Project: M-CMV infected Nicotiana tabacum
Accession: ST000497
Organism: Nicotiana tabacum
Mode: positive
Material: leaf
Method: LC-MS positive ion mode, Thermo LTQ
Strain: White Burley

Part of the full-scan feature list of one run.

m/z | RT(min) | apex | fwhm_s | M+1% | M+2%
350.9 | 2.79 | 1.0e4 | 4 | - | -
426.2 | 2.79 | 9.1e3 | 2 | - | -
282.2 | 2.80 | 2.8e4 | 2 | - | -
309.4 | 2.80 | 1.8e4 | 2 | - | -
441.2 | 2.80 | 1.1e4 | 3 | - | -
437.4 | 2.81 | 1.8e4 | 3 | - | -
374.2 | 2.81 | 1.6e4 | 3 | - | -
236.2 | 2.81 | 1.5e4 | 4 | - | -
429.4 | 2.81 | 1.5e4 | 3 | - | -
570.1 | 2.81 | 1.3e4 | 3 | 30 | -
245.2 | 2.81 | 1.2e4 | 3 | - | -
273.2 | 2.81 | 1.1e4 | 2 | - | -
358.3 | 2.81 | 4.7e4 | 2 | 19 | -
168.1 | 2.81 | 4.2e4 | 24 | - | -
353.1 | 2.81 | 2.5e4 | 2 | 27 | -
296.0 | 2.81 | 1.3e4 | 8 | - | -
192.2 | 2.81 | 1.1e4 | 11 | - | -
337.2 | 2.81 | 1.1e4 | 3 | - | -
310.2 | 2.81 | 9.8e3 | 4 | - | -
423.4 | 2.81 | 9.1e3 | 6 | - | -
424.3 | 2.82 | 1.2e4 | 2 | - | -
174.1 | 2.83 | 2.2e4 | 6 | - | -
175.1 | 2.83 | 2.0e4 | 3 | - | -
317.2 | 2.84 | 2.6e4 | 2 | - | -
271.2 | 2.84 | 2.3e4 | 2 | - | -
341.4 | 2.84 | 1.7e4 | 2 | 30 | -
375.3 | 2.84 | 1.4e4 | 2 | - | -
369.4 | 2.84 | 1.3e4 | 4 | - | -
314.2 | 2.84 | 1.0e4 | 4 | - | -
340.3 | 2.84 | 4.0e4 | 2 | - | -
398.1 | 2.84 | 3.6e4 | 2 | - | -
339.3 | 2.84 | 2.9e4 | 2 | - | -
403.3 | 2.84 | 1.7e4 | 2 | - | -
311.4 | 2.84 | 1.4e4 | 2 | - | -
318.2 | 2.84 | 1.3e4 | 2 | - | -
251.3 | 2.84 | 1.2e4 | 4 | - | -
337.0 | 2.86 | 1.1e4 | 4 | - | -
416.3 | 2.87 | 2.6e4 | 2 | - | -
219.1 | 2.87 | 1.5e4 | 3 | - | -
522.1 | 2.87 | 1.0e4 | 10 | - | -
241.2 | 2.87 | 8.2e3 | 11 | - | -
115.1 | 2.87 | 1.7e4 | 50 | - | -
193.2 | 2.87 | 1.1e4 | 10 | - | -
298.1 | 2.87 | 9.6e3 | 3 | - | -
438.4 | 2.87 | 9.3e3 | 3 | - | -
362.2 | 2.87 | 8.6e3 | 3 | - | -
563.0 | 2.88 | 1.7e4 | 1 | 33 | -
356.1 | 2.88 | 1.6e4 | 2 | - | -
505.0 | 2.89 | 1.1e4 | 6 | - | -
441.2 | 2.89 | 9.1e3 | 5 | - | -
782.3 | 2.89 | 8.2e3 | 7 | 72 | -
178.1 | 2.89 | 3.2e4 | 2 | - | -
209.2 | 2.89 | 2.3e4 | 6 | - | -
218.1 | 2.89 | 2.1e4 | 8 | - | -
373.3 | 2.89 | 1.2e4 | 3 | - | -
523.2 | 2.89 | 8.7e3 | 3 | - | -
222.2 | 2.90 | 4.0e4 | 2 | - | -
326.2 | 2.90 | 1.9e4 | 2 | - | -
227.1 | 2.90 | 1.4e4 | 4 | - | -
463.0 | 2.90 | 9.4e3 | 7 | - | -
317.2 | 2.91 | 4.1e4 | 2 | - | -
331.3 | 2.91 | 1.2e4 | 2 | - | -
380.1 | 2.91 | 1.2e4 | 4 | 38 | -
395.3 | 2.91 | 9.1e3 | 8 | - | -
506.2 | 2.91 | 3.2e4 | 2 | - | -
311.6 | 2.91 | 1.9e4 | 3 | - | -
226.2 | 2.91 | 1.2e4 | 6 | - | -
440.3 | 2.92 | 1.9e4 | 2 | - | -
117.0 | 2.92 | 1.2e4 | 70 | - | -
260.2 | 2.92 | 9.7e3 | 3 | - | -
276.2 | 2.92 | 9.0e3 | 3 | - | -
239.2 | 2.92 | 8.5e3 | 5 | - | -
270.3 | 2.92 | 8.1e3 | 10 | - | -
423.2 | 2.93 | 4.6e4 | 3 | 27 | -
291.1 | 2.93 | 1.1e4 | 5 | - | -
445.3 | 2.94 | 3.5e4 | 2 | 34 | 20
215.2 | 2.94 | 1.9e4 | 4 | - | -
390.5 | 2.94 | 1.4e4 | 3 | - | -
405.2 | 2.94 | 1.2e4 | 3 | - | -
237.2 | 2.94 | 9.4e3 | 18 | - | -
672.6 | 2.94 | 8.3e3 | 6 | - | -
404.1 | 2.95 | 1.9e4 | 2 | - | -
360.2 | 2.95 | 1.7e4 | 2 | - | -
354.3 | 2.95 | 8.5e3 | 3 | - | -
359.4 | 2.96 | 1.8e4 | 3 | - | -
480.2 | 2.96 | 1.1e4 | 4 | - | -
124.0 | 2.97 | 5.0e4 | 26 | - | -
216.2 | 2.97 | 2.6e4 | 3 | - | -
392.2 | 2.97 | 1.7e4 | 12 | - | -
329.3 | 2.97 | 9.9e3 | 6 | - | -
348.1 | 2.97 | 9.1e3 | 2 | - | -
610.2 | 2.97 | 8.6e3 | 3 | - | -
277.2 | 2.97 | 1.6e4 | 4 | - | -
283.3 | 2.97 | 1.1e4 | 2 | - | -
590.1 | 2.97 | 1.1e4 | 2 | - | -
753.1 | 2.97 | 1.0e4 | 1 | - | -
430.3 | 2.97 | 9.7e3 | 3 | - | -
306.1 | 2.97 | 8.6e3 | 5 | - | -
627.0 | 2.98 | 3.7e4 | 2 | 29 | -
317.1 | 2.98 | 3.6e4 | 2 | - | -
629.0 | 2.98 | 2.5e4 | 2 | 44 | -
785.0 | 2.98 | 2.4e4 | 2 | - | -
147.1 | 2.98 | 2.2e4 | 32 | - | -
277.7 | 2.98 | 2.2e4 | 3 | - | -
275.3 | 2.98 | 1.9e4 | 2 | - | -
789.9 | 2.98 | 1.8e4 | 2 | - | -
274.3 | 2.98 | 1.8e4 | 2 | - | -
787.9 | 2.98 | 1.8e4 | 2 | - | -
788.9 | 2.98 | 1.7e4 | 2 | - | -
634.3 | 2.98 | 1.6e4 | 2 | 38 | -
329.9 | 2.98 | 1.5e4 | 3 | - | -
787.1 | 2.98 | 1.5e4 | 2 | - | -
604.2 | 2.98 | 1.4e4 | 2 | - | -
328.1 | 2.98 | 1.4e4 | 3 | - | -
530.2 | 2.98 | 1.3e4 | 3 | - | -
792.0 | 2.98 | 1.3e4 | 2 | - | -
590.8 | 2.98 | 1.3e4 | 2 | - | -
483.7 | 2.98 | 1.3e4 | 2 | - | -
630.0 | 2.98 | 1.2e4 | 4 | - | -
589.8 | 2.98 | 1.1e4 | 2 | - | -
344.2 | 2.98 | 1.1e4 | 2 | - | -
535.2 | 2.98 | 1.0e4 | 3 | - | -
576.1 | 2.98 | 9.4e3 | 4 | - | -
586.1 | 2.98 | 8.8e3 | 2 | - | -
394.8 | 2.98 | 8.5e3 | 3 | - | -
567.5 | 2.98 | 8.2e3 | 3 | - | -
486.2 | 2.99 | 3.2e4 | 3 | - | -
521.2 | 2.99 | 2.0e4 | 3 | - | -
597.1 | 2.99 | 1.9e4 | 2 | 45 | -
318.9 | 2.99 | 1.7e4 | 2 | - | -
782.6 | 2.99 | 1.6e4 | 2 | - | -
575.7 | 2.99 | 1.5e4 | 2 | - | -
588.1 | 2.99 | 1.3e4 | 3 | 44 | -
125.1 | 2.99 | 1.1e4 | 48 | - | -
596.0 | 2.99 | 1.0e4 | 2 | - | -
633.5 | 2.99 | 1.0e4 | 2 | - | -
382.0 | 2.99 | 1.0e4 | 3 | - | -
574.1 | 2.99 | 9.8e3 | 4 | - | -
519.4 | 2.99 | 9.2e3 | 2 | - | -
647.0 | 2.99 | 8.6e3 | 5 | - | -
652.6 | 2.99 | 8.5e3 | 2 | 46 | -
757.1 | 2.99 | 2.0e4 | 2 | 34 | 23
726.1 | 2.99 | 1.3e4 | 3 | - | -
238.3 | 2.99 | 1.2e4 | 2 | - | -
510.6 | 2.99 | 9.6e3 | 4 | - | -
419.3 | 2.99 | 9.0e3 | 2 | - | -
231.2 | 3.00 | 4.9e4 | 2 | - | -
370.2 | 3.00 | 2.4e4 | 3 | - | -
389.3 | 3.00 | 2.4e4 | 2 | 38 | -
290.1 | 3.00 | 1.4e4 | 4 | - | -
504.1 | 3.00 | 1.4e4 | 3 | - | -
253.2 | 3.00 | 1.3e4 | 4 | - | -
536.1 | 3.00 | 1.2e4 | 3 | - | -
387.0 | 3.01 | 2.9e4 | 4 | - | -
346.3 | 3.01 | 2.3e4 | 3 | - | -
347.4 | 3.01 | 1.1e4 | 3 | - | -
462.7 | 3.01 | 1.1e4 | 7 | - | -
465.3 | 3.01 | 1.1e4 | 2 | 45 | -
337.3 | 3.01 | 1.0e4 | 4 | - | -
760.1 | 3.01 | 9.1e3 | 3 | - | -
351.3 | 3.01 | 9.0e3 | 14 | - | -
387.2 | 3.02 | 4.4e4 | 4 | - | -
409.3 | 3.02 | 3.6e4 | 2 | 24 | -
166.1 | 3.02 | 3.5e4 | 4 | - | -
263.0 | 3.02 | 1.6e4 | 4 | - | -
207.2 | 3.02 | 1.6e4 | 3 | - | -
386.5 | 3.02 | 9.5e3 | 3 | - | -
404.2 | 3.02 | 8.3e3 | 5 | - | -
464.3 | 3.02 | 1.4e4 | 3 | - | -
469.3 | 3.02 | 1.2e4 | 3 | 38 | -
460.8 | 3.02 | 9.1e3 | 4 | - | -
519.1 | 3.03 | 4.2e4 | 2 | 28 | -
414.1 | 3.03 | 3.8e4 | 2 | - | -
214.0 | 3.03 | 2.0e4 | 2 | - | -
415.1 | 3.03 | 1.9e4 | 2 | 44 | -
220.2 | 3.03 | 1.5e4 | 2 | - | -
384.4 | 3.03 | 9.0e3 | 4 | - | -
443.5 | 3.04 | 4.5e4 | 2 | 32 | -
142.0 | 3.04 | 3.4e4 | 2 | - | -
559.4 | 3.04 | 2.1e4 | 2 | 41 | 16
213.0 | 3.04 | 2.1e4 | 3 | - | -
141.1 | 3.04 | 1.0e4 | 60 | - | -
505.4 | 3.04 | 8.7e3 | 2 | - | -
454.4 | 3.04 | 3.2e4 | 2 | 26 | -
343.3 | 3.04 | 1.5e4 | 2 | - | -
509.4 | 3.04 | 1.3e4 | 2 | - | -
307.2 | 3.04 | 1.2e4 | 3 | - | -
308.3 | 3.04 | 1.0e4 | 4 | - | -
485.3 | 3.04 | 1.0e4 | 3 | - | -
495.5 | 3.04 | 8.7e3 | 5 | - | -
321.3 | 3.04 | 8.2e3 | 4 | - | -
209.2 | 3.05 | 4.8e4 | 2 | - | -
496.5 | 3.05 | 2.2e4 | 3 | - | -
405.5 | 3.05 | 2.1e4 | 4 | - | -
127.1 | 3.05 | 1.8e4 | 37 | - | -
497.3 | 3.05 | 1.5e4 | 3 | - | -
799.1 | 3.05 | 1.0e4 | 1 | - | -
498.3 | 3.05 | 9.6e3 | 2 | - | -
118.1 | 3.06 | 2.7e4 | 34 | - | -
191.1 | 3.06 | 1.3e4 | 10 | - | -
